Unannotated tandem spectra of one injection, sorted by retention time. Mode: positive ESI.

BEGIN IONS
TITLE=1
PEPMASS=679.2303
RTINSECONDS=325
677.444 100
383.193 36
211.101 31
619.394 30
478.166 27
443.166 27
595.997 25
616.366 25
322.870 24
660.457 24
637.847 23
613.100 22
394.919 22
493.281 21
334.878 19
453.160 19
531.065 19
127.171 18
300.229 18
348.783 18
427.318 18
370.824 17
END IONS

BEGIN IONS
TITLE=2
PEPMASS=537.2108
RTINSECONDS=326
324.995 100
123.075 81
302.157 78
234.028 75
374.809 71
500.785 71
326.996 69
322.061 68
370.196 66
115.961 64
311.254 64
250.184 61
325.221 58
431.355 56
327.144 49
509.130 42
437.195 41
321.120 39
228.919 34
483.789 32
439.775 29
194.010 24
END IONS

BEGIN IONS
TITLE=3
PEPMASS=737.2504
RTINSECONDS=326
415.851 100
644.065 98
423.328 88
433.027 80
250.896 73
413.298 71
623.165 71
227.128 69
537.389 69
528.798 67
437.186 65
523.793 65
704.633 65
295.093 61
402.817 61
470.788 59
213.107 57
575.775 55
225.105 53
211.176 51
226.166 49
463.060 49
END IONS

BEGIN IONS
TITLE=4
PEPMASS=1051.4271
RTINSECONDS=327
537.397 100
538.407 44
129.059 19
633.827 19
723.840 18
236.167 18
753.688 18
789.958 18
507.815 17
537.003 17
541.000 17
605.745 17
740.746 16
135.003 15
407.802 15
539.385 15
790.702 15
821.971 15
838.625 15
413.873 14
701.799 14
712.766 14
END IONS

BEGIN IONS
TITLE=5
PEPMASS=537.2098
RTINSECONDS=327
334.863 100
154.881 96
128.953 90
409.866 79
218.907 77
352.876 71
421.026 71
290.068 69
369.208 69
317.886 67
416.119 67
491.497 65
372.689 63
361.047 60
401.213 58
327.158 56
420.895 56
313.903 54
402.210 52
181.060 48
535.376 46
296.215 44
END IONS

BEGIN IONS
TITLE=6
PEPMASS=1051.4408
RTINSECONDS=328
537.393 100
538.403 36
129.055 23
539.390 20
460.942 15
107.968 14
755.749 13
453.422 13
258.148 13
775.170 13
538.507 12
717.050 12
737.093 12
469.795 12
519.751 11
647.924 11
699.197 11
536.911 10
636.325 10
862.129 10
467.098 10
602.580 10
END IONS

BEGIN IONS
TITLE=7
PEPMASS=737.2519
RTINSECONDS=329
439.653 100
537.384 85
214.090 80
273.169 75
409.813 72
454.779 69
492.883 67
555.994 66
599.349 66
667.514 66
675.306 64
503.022 62
361.803 61
452.355 59
472.949 59
726.508 59
280.888 57
695.076 57
507.070 56
535.841 56
482.200 54
216.983 52
END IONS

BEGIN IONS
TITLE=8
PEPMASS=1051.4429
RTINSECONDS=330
537.394 100
538.395 33
129.051 28
528.445 16
743.999 16
149.025 15
868.211 15
539.388 14
815.131 14
348.954 14
883.833 14
413.852 14
538.249 13
831.687 13
123.942 13
158.959 13
428.112 13
505.883 12
717.428 12
505.319 12
751.607 11
766.092 11
END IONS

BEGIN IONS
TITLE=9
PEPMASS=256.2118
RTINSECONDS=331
182.934 100
114.951 77
240.267 75
206.880 73
161.927 71
171.118 71
221.924 71
212.068 38
END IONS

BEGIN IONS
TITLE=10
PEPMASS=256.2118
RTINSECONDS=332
126.058 100
185.105 88
252.950 88
179.140 84
204.981 78
224.088 78
195.068 71
133.053 67
176.965 61
209.099 57
243.095 53
126.976 37
231.845 10
END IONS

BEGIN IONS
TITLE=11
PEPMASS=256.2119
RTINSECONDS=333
102.016 100
126.058 96
181.012 96
211.063 75
151.144 67
252.061 63
216.947 58
99.080 21
END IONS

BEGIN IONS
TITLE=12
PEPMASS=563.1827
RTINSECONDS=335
556.810 100
305.062 75
347.182 75
460.804 68
294.180 66
391.194 64
485.369 64
300.888 61
337.106 61
358.155 61
351.042 56
451.821 56
561.300 54
271.897 53
332.267 53
338.116 49
377.135 49
386.946 39
411.705 36
560.989 36
276.952 34
525.775 29
END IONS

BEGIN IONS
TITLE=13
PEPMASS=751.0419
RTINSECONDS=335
437.197 100
337.108 57
537.391 56
438.231 47
438.191 46
361.186 44
159.060 43
343.030 41
357.173 40
336.840 39
709.416 38
338.119 37
679.465 35
253.016 34
724.706 33
434.182 30
705.060 29
727.409 29
350.818 28
480.274 28
582.099 28
250.115 27
END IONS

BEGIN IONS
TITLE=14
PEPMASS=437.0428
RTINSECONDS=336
133.066 100
180.020 100
247.243 95
233.969 80
399.070 80
195.900 79
341.131 79
340.124 75
237.106 71
135.079 70
126.951 66
337.108 64
180.974 62
406.155 62
304.138 61
137.022 57
275.087 57
280.117 50
278.315 45
237.128 39
107.082 38
206.125 30
END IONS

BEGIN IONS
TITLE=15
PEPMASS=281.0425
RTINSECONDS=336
133.064 100
244.114 41
137.059 31
105.072 25
141.072 19
212.143 17
267.254 4
END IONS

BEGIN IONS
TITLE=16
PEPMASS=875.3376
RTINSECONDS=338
537.393 100
538.394 37
539.390 14
444.507 10
108.090 9
427.408 9
443.207 9
191.931 9
133.980 9
515.354 9
713.015 9
531.248 9
453.481 8
458.918 8
247.102 8
617.641 8
565.140 8
698.801 8
359.147 8
226.945 7
504.143 7
330.911 7
END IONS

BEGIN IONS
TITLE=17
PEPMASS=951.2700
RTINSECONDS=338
437.191 100
537.399 45
538.394 37
135.005 31
435.187 29
277.124 27
719.113 26
229.091 26
438.197 26
654.715 26
321.123 25
829.897 24
285.116 24
344.761 23
436.185 23
438.123 23
482.864 22
565.164 22
728.397 22
343.133 21
515.146 21
226.954 21
END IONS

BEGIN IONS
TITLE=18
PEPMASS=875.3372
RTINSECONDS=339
537.390 100
538.401 27
539.374 16
261.040 16
346.860 15
357.139 14
448.018 14
157.120 13
537.491 13
294.218 13
394.812 13
417.098 13
427.774 12
207.941 12
510.073 12
541.430 12
657.315 12
830.052 12
120.846 11
365.131 11
477.696 11
501.381 11
END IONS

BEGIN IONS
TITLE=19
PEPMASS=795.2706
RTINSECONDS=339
297.140 100
455.981 96
648.172 94
410.099 90
279.205 88
384.843 88
538.414 82
350.886 76
129.988 72
537.386 72
223.248 66
360.979 64
652.100 64
459.430 62
557.191 62
793.513 62
622.995 60
293.900 58
565.121 58
588.803 58
310.019 56
623.532 56
END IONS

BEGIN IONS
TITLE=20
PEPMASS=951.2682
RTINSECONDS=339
437.182 100
537.389 60
539.386 34
434.286 27
541.096 27
132.989 26
407.946 26
529.044 23
655.785 23
538.424 22
568.903 22
433.142 22
435.182 22
424.762 21
354.852 21
663.790 21
558.771 20
526.771 19
515.458 19
237.922 18
487.999 18
680.036 17
END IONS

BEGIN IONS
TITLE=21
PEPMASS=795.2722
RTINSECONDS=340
575.911 100
467.316 96
223.923 94
793.489 92
492.003 89
416.857 81
539.379 79
259.149 75
592.241 66
774.558 66
468.901 64
555.819 64
606.400 64
250.177 60
353.036 60
365.115 60
501.759 60
724.057 60
481.260 59
614.706 59
551.880 57
588.092 57
END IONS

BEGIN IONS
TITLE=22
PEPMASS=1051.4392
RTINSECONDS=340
537.390 100
538.396 32
539.495 11
539.387 10
174.140 10
466.882 8
393.298 8
279.824 8
465.923 8
173.070 7
339.944 7
344.125 7
657.237 7
736.259 7
264.188 7
553.822 7
467.213 7
357.210 7
380.831 7
718.354 7
129.052 6
431.966 6
END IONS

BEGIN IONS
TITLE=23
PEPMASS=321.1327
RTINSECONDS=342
105.070 100
203.177 62
133.100 57
145.100 49
107.086 48
121.099 47
123.078 47
119.085 46
164.921 35
109.099 32
134.099 32
165.125 31
161.160 30
131.086 29
176.116 29
96.084 28
122.110 27
95.085 27
175.142 26
123.119 25
193.171 25
148.120 24
END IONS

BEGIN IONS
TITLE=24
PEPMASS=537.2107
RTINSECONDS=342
132.984 100
108.857 92
199.119 88
514.617 88
279.085 87
168.160 85
190.000 85
310.264 79
369.206 79
205.160 75
129.988 71
362.231 69
313.821 67
534.367 67
532.767 65
365.884 60
337.168 58
341.149 58
521.708 58
186.986 54
379.151 54
355.036 52
END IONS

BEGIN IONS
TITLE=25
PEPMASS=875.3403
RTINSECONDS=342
537.394 100
538.393 36
539.399 11
540.383 3
538.469 3
537.259 3
434.223 2
536.771 2
224.284 2
228.783 2
308.795 2
405.946 2
END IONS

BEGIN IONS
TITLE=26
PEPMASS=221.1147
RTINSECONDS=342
105.068 100
119.086 69
134.116 64
148.116 46
135.090 45
109.104 44
149.127 44
107.085 43
161.127 43
131.068 42
109.067 41
181.022 40
103.056 38
110.952 38
121.102 38
95.086 37
130.076 36
147.114 35
157.015 34
160.116 32
171.172 28
133.100 27
END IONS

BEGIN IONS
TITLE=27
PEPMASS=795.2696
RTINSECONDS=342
135.004 100
321.244 52
388.156 52
338.086 49
510.971 49
220.908 47
393.196 47
539.375 47
753.549 47
370.198 45
161.132 43
386.179 43
523.778 42
793.618 41
242.032 40
203.178 39
646.085 39
205.993 38
515.046 37
343.129 34
393.160 34
453.112 34
END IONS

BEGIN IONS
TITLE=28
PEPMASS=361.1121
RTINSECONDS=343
150.999 100
269.821 96
276.832 92
117.067 83
121.102 81
123.043 77
215.230 75
147.114 71
137.096 69
227.059 67
261.201 67
154.935 56
245.038 56
331.111 54
233.145 52
163.025 42
261.924 29
304.895 23
198.950 10
280.097 10
END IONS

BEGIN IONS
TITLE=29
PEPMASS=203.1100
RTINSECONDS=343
119.087 100
105.073 93
133.100 60
128.066 56
131.088 55
115.058 51
109.104 46
175.148 46
95.871 45
130.078 45
147.116 44
98.963 42
107.089 41
116.059 38
142.088 38
132.084 37
117.067 36
131.969 35
133.136 9
108.873 8
END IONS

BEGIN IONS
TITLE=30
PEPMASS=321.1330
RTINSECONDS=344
119.086 100
133.102 95
105.073 78
107.083 64
109.102 46
117.074 41
146.066 41
123.121 37
121.101 35
179.073 35
203.181 34
175.142 33
160.124 32
233.032 32
95.918 31
95.087 29
163.155 29
317.865 29
303.150 26
147.114 26
161.132 26
177.161 26
END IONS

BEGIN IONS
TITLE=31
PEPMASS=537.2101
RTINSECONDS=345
151.109 100
231.056 80
535.320 77
340.877 70
95.082 68
469.259 64
315.092 63
236.971 61
156.042 59
361.243 59
181.948 55
474.144 55
533.728 50
356.849 46
404.196 46
119.096 43
526.976 43
400.188 39
512.462 38
512.381 34
529.488 34
386.445 21
END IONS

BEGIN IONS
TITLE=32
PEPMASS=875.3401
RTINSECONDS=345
537.394 100
538.396 36
539.404 15
540.386 3
139.888 3
454.410 3
538.114 3
369.055 3
496.348 3
531.252 3
500.218 3
371.145 3
653.025 3
671.132 2
133.888 2
365.112 2
490.050 2
455.275 2
503.191 2
158.967 2
535.937 2
423.180 2
END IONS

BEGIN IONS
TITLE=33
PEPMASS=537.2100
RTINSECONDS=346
469.760 100
135.014 98
319.887 92
197.079 83
199.085 83
374.843 77
433.934 77
462.079 75
264.862 70
234.999 68
375.337 62
393.188 60
292.908 58
354.867 58
395.207 58
169.002 57
369.204 55
419.222 53
209.099 51
385.151 51
447.239 51
535.408 51
END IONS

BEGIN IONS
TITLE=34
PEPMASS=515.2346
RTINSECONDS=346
143.015 100
201.110 29
244.005 26
241.141 23
329.238 22
406.151 22
156.928 22
277.081 22
261.150 21
105.010 19
133.029 19
379.249 18
115.018 17
161.019 17
355.134 16
322.059 15
513.301 15
189.019 14
385.749 14
280.231 11
481.173 10
147.017 8
END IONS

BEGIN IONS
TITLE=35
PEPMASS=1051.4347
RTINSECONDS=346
537.394 100
538.395 61
539.388 25
538.336 7
344.743 6
622.707 6
441.767 5
461.501 5
537.477 5
328.678 5
522.809 5
915.880 5
387.463 5
401.001 5
490.861 5
176.058 5
437.178 5
531.436 5
535.693 5
835.433 5
633.791 5
129.048 5
END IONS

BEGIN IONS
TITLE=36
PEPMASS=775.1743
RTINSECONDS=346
437.187 100
537.403 71
438.189 44
133.090 34
300.902 34
439.190 34
330.869 33
288.913 33
195.043 30
435.174 30
107.966 29
362.891 29
264.933 28
327.230 28
157.120 26
175.035 26
365.063 25
565.126 25
233.084 24
707.467 24
309.346 23
330.199 23
END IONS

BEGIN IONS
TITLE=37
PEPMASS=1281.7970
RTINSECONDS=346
361.228 100
362.240 63
437.194 56
349.363 38
934.666 32
943.985 32
363.242 30
997.892 30
1026.945 30
340.003 30
1086.782 30
310.159 27
293.106 26
537.399 26
261.127 25
379.074 25
956.403 25
391.174 24
910.707 24
1121.488 24
538.428 23
936.985 23
END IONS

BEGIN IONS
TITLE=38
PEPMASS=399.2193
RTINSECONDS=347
296.291 100
297.284 52
222.897 46
361.239 43
296.352 41
298.328 41
372.105 38
395.136 38
279.944 37
357.143 32
134.067 31
135.113 31
391.147 13
END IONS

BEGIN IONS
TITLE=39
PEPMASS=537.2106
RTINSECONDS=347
326.025 100
191.083 90
277.924 90
385.176 88
406.489 88
357.836 86
535.519 84
423.152 82
511.788 78
343.134 76
123.135 74
163.160 74
171.942 74
181.061 70
475.182 70
175.170 68
198.079 66
293.106 64
410.060 64
369.193 62
410.169 62
438.228 60
END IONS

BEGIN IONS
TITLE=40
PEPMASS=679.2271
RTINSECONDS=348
240.891 100
124.899 96
343.138 96
332.900 89
341.955 89
408.993 87
537.372 87
527.764 84
539.395 82
588.303 80
238.171 78
312.259 78
589.162 76
471.821 71
182.943 69
262.929 69
401.062 64
675.400 64
337.199 56
546.765 51
202.969 22
457.292 22
END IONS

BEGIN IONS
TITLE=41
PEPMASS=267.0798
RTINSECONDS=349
98.985 100
100.989 20
110.167 6
99.179 4
END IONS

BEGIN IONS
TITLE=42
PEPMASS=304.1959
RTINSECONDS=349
212.242 100
183.118 48
193.105 44
178.081 38
260.745 33
221.880 27
END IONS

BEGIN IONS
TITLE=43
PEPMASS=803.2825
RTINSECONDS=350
537.394 100
538.401 29
539.391 12
289.148 8
421.663 7
290.162 7
476.487 7
107.968 6
524.271 6
229.106 6
521.445 6
292.231 6
155.071 5
389.919 5
573.045 5
325.141 5
437.873 5
448.844 5
525.114 5
585.100 5
217.804 5
451.449 5
END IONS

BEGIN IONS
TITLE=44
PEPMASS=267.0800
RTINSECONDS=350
98.985 100
131.009 24
182.093 20
192.105 20
139.110 17
265.143 17
239.851 16
168.070 14
178.086 13
155.079 11
126.978 8
137.085 7
245.173 2
END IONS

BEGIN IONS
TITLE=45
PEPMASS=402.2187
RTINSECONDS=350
283.263 100
284.263 28
238.014 19
124.159 15
238.162 13
343.196 13
297.164 12
159.062 12
330.120 11
285.267 10
286.132 7
283.100 7
END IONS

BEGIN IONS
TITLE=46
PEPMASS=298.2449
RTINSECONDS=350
170.961 100
186.209 87
158.191 84
236.001 75
185.002 73
143.094 69
162.982 67
126.951 55
180.988 55
183.085 47
END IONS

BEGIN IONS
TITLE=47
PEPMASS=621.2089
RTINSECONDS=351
234.088 100
351.259 83
510.118 83
411.157 72
188.951 71
577.117 69
240.960 67
269.988 67
579.329 67
275.896 66
579.319 64
258.916 62
272.926 59
294.894 59
375.826 59
538.396 57
158.967 55
537.404 55
357.147 53
406.283 53
539.408 50
578.343 50
END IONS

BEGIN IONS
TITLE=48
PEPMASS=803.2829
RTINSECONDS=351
537.392 100
538.391 82
289.152 35
263.099 19
621.852 17
787.507 16
369.222 15
161.069 14
288.939 14
418.704 14
343.159 13
366.836 12
401.734 12
136.119 12
340.799 12
691.286 12
448.910 11
539.379 11
540.393 11
107.968 10
432.226 10
492.842 10
END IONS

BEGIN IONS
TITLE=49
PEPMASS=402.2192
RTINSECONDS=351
283.263 100
219.959 18
285.267 16
230.276 15
235.891 15
109.096 14
142.041 12
250.914 11
154.947 11
278.228 11
331.212 11
284.259 10
299.305 10
343.114 9
111.952 5
END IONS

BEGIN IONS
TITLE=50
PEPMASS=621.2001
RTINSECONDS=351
537.373 100
579.340 74
476.773 68
242.955 67
371.164 67
409.154 67
537.416 64
220.928 63
282.012 57
287.186 55
305.232 55
284.887 53
292.846 51
240.974 50
527.204 50
447.962 47
507.248 47
565.134 47
619.353 45
468.052 41
387.843 38
585.773 38
END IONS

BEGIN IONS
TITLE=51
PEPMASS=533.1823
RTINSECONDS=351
472.948 100
135.002 98
374.873 86
369.437 80
206.150 78
143.012 76
369.173 76
162.116 73
342.344 73
366.905 73
317.889 69
191.113 67
481.858 67
497.306 63
475.310 61
190.914 59
246.095 59
421.862 57
531.270 57
494.753 53
394.214 49
528.041 37
END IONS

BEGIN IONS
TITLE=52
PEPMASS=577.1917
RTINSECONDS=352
196.943 100
364.849 100
462.540 91
306.855 87
519.278 87
286.923 85
177.062 80
238.186 78
348.250 78
327.982 73
240.958 71
253.113 71
369.662 71
282.126 69
291.187 69
167.034 67
281.808 67
405.974 64
176.079 62
235.091 60
270.216 58
242.968 56
END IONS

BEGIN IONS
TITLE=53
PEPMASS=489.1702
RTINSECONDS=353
419.184 100
405.276 54
235.142 47
135.002 44
439.260 44
358.140 41
140.956 40
224.907 38
273.014 37
199.813 36
383.075 33
241.051 32
383.200 32
417.170 31
163.073 30
157.073 29
437.181 28
238.877 27
484.768 27
158.010 27
220.934 27
364.150 27
END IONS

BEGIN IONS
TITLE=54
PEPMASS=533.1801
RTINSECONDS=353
143.018 100
178.894 94
161.028 91
389.243 89
413.398 89
115.022 81
180.972 81
367.175 78
405.180 74
123.009 70
157.090 69
329.107 67
314.884 65
194.112 63
217.278 54
369.211 50
418.008 46
294.852 39
246.020 28
530.729 28
106.008 24
END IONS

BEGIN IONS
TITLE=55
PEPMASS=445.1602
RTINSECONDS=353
210.959 100
300.139 100
134.113 93
363.133 93
318.006 91
410.220 89
145.115 86
191.030 80
334.269 80
342.716 80
236.980 77
383.156 75
409.273 75
307.874 68
443.236 61
417.231 57
437.181 57
END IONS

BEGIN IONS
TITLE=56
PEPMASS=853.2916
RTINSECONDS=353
439.865 100
537.387 89
337.104 88
576.083 83
177.004 76
819.687 71
261.140 70
739.124 68
292.894 65
201.013 59
371.195 58
526.967 58
658.033 58
338.101 56
408.830 56
135.004 55
178.977 55
307.895 55
318.123 55
563.947 53
291.156 52
661.468 50
END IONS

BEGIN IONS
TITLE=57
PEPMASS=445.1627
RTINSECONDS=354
158.962 100
387.162 91
234.993 77
288.287 72
367.165 72
180.937 66
307.068 62
354.860 60
434.120 58
391.182 57
443.019 53
433.515 47
148.108 43
439.394 32
237.008 23
439.177 19
322.834 15
116.852 9
END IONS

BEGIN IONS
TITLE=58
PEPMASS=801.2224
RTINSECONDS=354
537.390 100
538.410 68
242.946 52
537.491 50
407.717 49
679.532 49
243.949 46
720.341 46
705.282 44
351.076 43
719.324 43
181.049 41
517.131 41
289.133 40
226.957 38
697.886 38
530.138 37
538.380 37
561.130 37
744.400 37
524.152 35
534.814 35
END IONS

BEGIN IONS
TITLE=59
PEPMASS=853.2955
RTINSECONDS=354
337.117 100
537.391 60
175.132 59
287.983 59
592.731 43
242.918 42
172.033 41
486.892 40
659.045 40
675.321 40
169.039 39
636.018 39
436.865 38
678.879 38
224.943 36
290.817 34
337.085 34
371.164 34
480.724 34
407.162 33
806.324 33
369.143 30
END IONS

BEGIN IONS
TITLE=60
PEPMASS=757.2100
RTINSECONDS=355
201.101 100
565.131 95
197.972 93
371.174 84
629.624 84
555.806 82
407.279 76
417.228 73
479.241 73
557.050 71
372.158 67
273.133 65
747.667 65
220.929 64
348.177 64
423.901 64
645.327 64
371.152 62
537.382 60
417.293 56
213.237 55
738.341 55
END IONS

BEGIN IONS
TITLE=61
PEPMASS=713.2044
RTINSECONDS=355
143.921 100
426.055 92
111.050 85
253.957 81
479.930 78
529.108 76
601.334 75
248.001 69
573.431 69
707.303 69
200.089 66
262.103 66
315.170 66
390.431 66
409.793 66
215.090 63
502.139 63
646.531 63
340.154 61
536.753 61
192.908 59
288.926 59
END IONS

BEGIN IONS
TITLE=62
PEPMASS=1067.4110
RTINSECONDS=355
553.372 100
110.872 60
672.851 55
773.209 53
717.715 49
389.181 48
209.038 44
371.160 43
313.177 42
538.377 42
765.095 42
123.951 41
261.153 41
507.124 41
230.932 40
262.148 40
554.358 39
769.654 38
537.406 37
863.713 37
226.951 36
761.372 36
END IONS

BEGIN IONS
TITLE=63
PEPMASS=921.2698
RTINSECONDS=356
407.181 100
537.395 75
408.183 40
677.976 22
538.403 16
789.988 13
453.944 13
790.969 10
383.302 10
144.107 8
314.083 7
371.166 7
399.723 7
454.931 7
438.335 7
225.111 7
901.630 7
750.761 6
702.932 6
409.237 6
823.768 6
245.939 6
END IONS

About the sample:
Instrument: maXis
Method: Bruker maXis qTOF, C18, positive ESI, data-dependent MS/MS
Extract: methanol
Run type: standard
Dataset: Pretwick Phytochemical Library (NIH)
